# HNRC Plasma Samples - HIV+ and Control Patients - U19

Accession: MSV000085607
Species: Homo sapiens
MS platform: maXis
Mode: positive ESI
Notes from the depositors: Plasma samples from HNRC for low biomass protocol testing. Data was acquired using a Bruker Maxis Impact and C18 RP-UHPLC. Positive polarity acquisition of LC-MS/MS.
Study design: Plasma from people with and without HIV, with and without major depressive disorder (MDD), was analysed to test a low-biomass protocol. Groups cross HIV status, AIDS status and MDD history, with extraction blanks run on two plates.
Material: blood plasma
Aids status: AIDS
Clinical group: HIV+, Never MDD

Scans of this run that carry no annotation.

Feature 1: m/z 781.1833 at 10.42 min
190.8991 (19)
223.0651 (49)
224.0650 (21)
225.0559 (24)
284.8142 (50)
285.0116 (36)
299.0629 (73)
300.0613 (44)
355.0686 (103)
356.0677 (101)
357.0691 (108)
358.0695 (59)
359.0300 (40)
360.0272 (53)
361.0230 (36)
371.1017 (20)
373.1033 (38)
417.0359 (18)
431.0815 (47)
445.1128 (21)
615.4504 (20)
781.1866 (1000)

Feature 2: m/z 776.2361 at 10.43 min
167.0547 (94)
223.0641 (338)
225.0408 (99)
281.0516 (153)
285.0107 (213)
297.0848 (118)
299.0614 (522)
300.0613 (99)
301.0585 (75)
341.0158 (106)
355.0701 (1000)
356.0708 (401)
357.0657 (202)
359.0300 (323)
360.0284 (132)
371.1007 (460)
372.1009 (151)
373.0921 (86)
429.0874 (296)
430.0891 (117)
431.0873 (80)
445.1205 (153)

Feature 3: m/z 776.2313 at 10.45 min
73.0469 (73)
223.0634 (248)
225.0452 (85)
266.9979 (71)
281.0523 (152)
285.0096 (235)
297.0826 (92)
299.0621 (418)
300.0618 (86)
301.0609 (74)
341.0172 (88)
355.0695 (1000)
356.0707 (322)
357.0674 (151)
359.0267 (336)
360.0291 (146)
371.1003 (341)
372.0990 (83)
373.0908 (74)
429.0894 (231)
430.0896 (99)
445.1184 (76)

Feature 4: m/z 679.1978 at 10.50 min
142.9396 (1000)
144.9365 (71)
160.9479 (72)
264.8456 (146)
342.7796 (57)
511.2887 (102)
512.2881 (53)

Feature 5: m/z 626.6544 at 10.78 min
190.9003 (59)
223.0638 (161)
355.0695 (89)
394.9740 (45)
396.9696 (44)
414.9757 (53)
477.0015 (47)
478.9942 (111)
540.0109 (63)
541.0117 (151)
542.0102 (114)
622.0269 (73)
623.0304 (1000)
624.0317 (698)
625.0391 (144)

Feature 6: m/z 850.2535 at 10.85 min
149.0435 (67)
167.0572 (69)
223.0631 (215)
281.0514 (131)
285.0094 (188)
297.0851 (86)
299.0615 (244)
300.0606 (90)
341.0177 (104)
355.0706 (1000)
356.0728 (281)
357.0670 (244)
359.0285 (351)
360.0294 (119)
361.0254 (65)
371.1005 (396)
372.1022 (125)
373.0815 (81)
415.0354 (79)
429.0887 (207)
430.0900 (84)
445.1173 (92)

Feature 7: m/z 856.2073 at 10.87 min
223.0631 (131)
281.0498 (124)
285.0102 (107)
287.0098 (134)
299.0615 (253)
300.0601 (110)
302.0620 (101)
355.0689 (608)
356.0713 (423)
357.0673 (589)
358.0688 (262)
359.0312 (126)
359.0611 (153)
360.0276 (172)
361.0272 (258)
362.0237 (151)
371.0977 (119)
372.1051 (189)
373.0958 (163)
431.0851 (172)
432.0865 (145)
856.2063 (1000)

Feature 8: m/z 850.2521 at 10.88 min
223.0638 (228)
225.0437 (70)
239.0939 (62)
266.9999 (64)
281.0516 (114)
285.0105 (163)
297.0817 (109)
299.0629 (321)
300.0630 (98)
341.0171 (115)
355.0702 (1000)
356.0707 (369)
357.0681 (186)
359.0281 (291)
360.0291 (97)
371.1006 (355)
372.1032 (109)
373.0905 (77)
429.0888 (217)
430.0898 (92)
431.0898 (61)
445.1192 (120)

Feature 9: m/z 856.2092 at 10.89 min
223.0644 (213)
225.0622 (119)
285.0090 (140)
287.0064 (100)
299.0651 (224)
300.0615 (111)
301.0609 (126)
355.0713 (494)
356.0704 (475)
357.0681 (541)
358.0683 (322)
359.0286 (163)
359.0602 (93)
360.0247 (125)
361.0305 (157)
371.0985 (112)
372.1030 (131)
373.1012 (215)
374.1006 (103)
431.0863 (127)
432.0870 (120)
856.2053 (1000)

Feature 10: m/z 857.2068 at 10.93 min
123.0482 (53)
190.9012 (100)
223.0606 (60)
225.0591 (60)
227.0443 (71)
269.0030 (77)
287.0050 (51)
301.0624 (88)
355.0714 (144)
356.0655 (65)
357.0653 (201)
358.0708 (65)
359.0321 (109)
360.0353 (87)
361.0256 (71)
362.0207 (72)
373.1038 (64)
431.0856 (100)
432.0882 (66)
433.0846 (72)
855.2065 (1000)
857.2057 (853)

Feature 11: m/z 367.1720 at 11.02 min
123.0424 (511)
137.0561 (461)
170.9968 (423)
181.0858 (489)
209.0776 (879)
284.2958 (643)
365.1939 (1000)

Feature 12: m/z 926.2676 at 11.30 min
223.0646 (176)
281.0522 (120)
285.0091 (125)
297.0821 (76)
299.0627 (276)
300.0622 (71)
341.0178 (106)
355.0706 (1000)
356.0702 (309)
357.0676 (183)
358.0659 (53)
359.0285 (310)
360.0317 (74)
371.1011 (401)
372.1038 (170)
373.0983 (91)
429.0887 (315)
430.0882 (136)
431.0872 (115)
445.1194 (147)
446.1191 (83)
447.1142 (64)

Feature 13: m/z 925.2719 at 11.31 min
149.0451 (59)
223.0647 (193)
225.0432 (87)
281.0511 (104)
285.0105 (124)
297.0819 (85)
299.0622 (307)
341.0185 (137)
355.0701 (1000)
356.0717 (319)
357.0684 (215)
359.0285 (312)
360.0287 (74)
361.0271 (88)
371.1010 (397)
372.1020 (113)
373.0963 (97)
429.0891 (317)
430.0898 (158)
431.0894 (84)
445.1201 (124)
446.1210 (74)

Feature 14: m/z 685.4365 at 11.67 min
685.2654 (6)
685.4355 (1000)

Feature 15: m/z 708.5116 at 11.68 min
439.2071 (202)
440.2108 (50)
495.2661 (755)
496.2701 (188)
497.2720 (70)
551.2595 (56)
551.3307 (984)
552.3333 (399)
553.3290 (114)
607.3912 (1000)
608.3929 (414)
609.4091 (49)
663.4547 (792)
664.4556 (316)
665.4594 (96)
705.5195 (46)

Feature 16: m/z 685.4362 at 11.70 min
685.4354 (1000)

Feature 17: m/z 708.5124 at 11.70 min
439.2026 (173)
440.2085 (45)
495.2661 (754)
496.2676 (235)
551.3272 (981)
552.3325 (329)
553.3408 (50)
607.3911 (1000)
608.3947 (400)
609.3923 (105)
663.4537 (819)
664.4575 (284)
665.4641 (85)

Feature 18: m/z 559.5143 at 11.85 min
80.9492 (66)
158.9626 (41)
209.0763 (44)
216.9285 (38)
237.1096 (36)
271.0447 (32)
301.0567 (36)
323.1454 (35)
337.1655 (30)
559.5165 (1000)

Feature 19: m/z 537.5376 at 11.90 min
181.0858 (47)
281.2968 (174)
282.2805 (1000)
283.2807 (190)
284.2873 (41)
299.3062 (225)
300.3051 (46)
535.3480 (45)

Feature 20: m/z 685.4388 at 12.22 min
90.9779 (66)
158.9661 (58)
162.9992 (48)
191.0310 (66)
211.0935 (47)
216.9244 (86)
218.9204 (109)
226.9535 (68)
683.6264 (67)
685.4387 (1000)

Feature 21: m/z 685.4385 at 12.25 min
90.9746 (49)
115.9630 (55)
132.9866 (43)
156.9858 (66)
158.9655 (98)
181.0823 (47)
216.9212 (68)
218.9192 (53)
226.9517 (116)
239.1266 (46)
309.1310 (43)
683.3225 (54)
683.4300 (52)
683.6437 (44)
685.4360 (1000)

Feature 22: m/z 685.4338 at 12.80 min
115.9630 (68)
123.0424 (61)
156.9832 (61)
158.9621 (98)
162.9965 (63)
176.0659 (79)
216.9191 (58)
226.9483 (76)
241.0426 (61)
276.9451 (56)
342.9944 (72)
683.6267 (87)
685.4357 (1000)

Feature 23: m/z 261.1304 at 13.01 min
107.0490 (68)
123.0416 (76)
161.0956 (55)
164.1080 (58)
189.0948 (54)
206.1153 (60)
259.1194 (55)
261.1301 (1000)

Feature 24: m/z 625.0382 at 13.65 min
477.9909 (45)
540.0059 (123)
558.0167 (41)
622.0288 (1000)
623.0315 (196)

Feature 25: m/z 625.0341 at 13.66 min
477.9899 (43)
540.0066 (122)
622.0291 (1000)
623.0319 (194)

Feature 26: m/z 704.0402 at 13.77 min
602.0035 (62)
622.0159 (83)
644.0085 (1000)
645.0140 (185)
685.9619 (62)
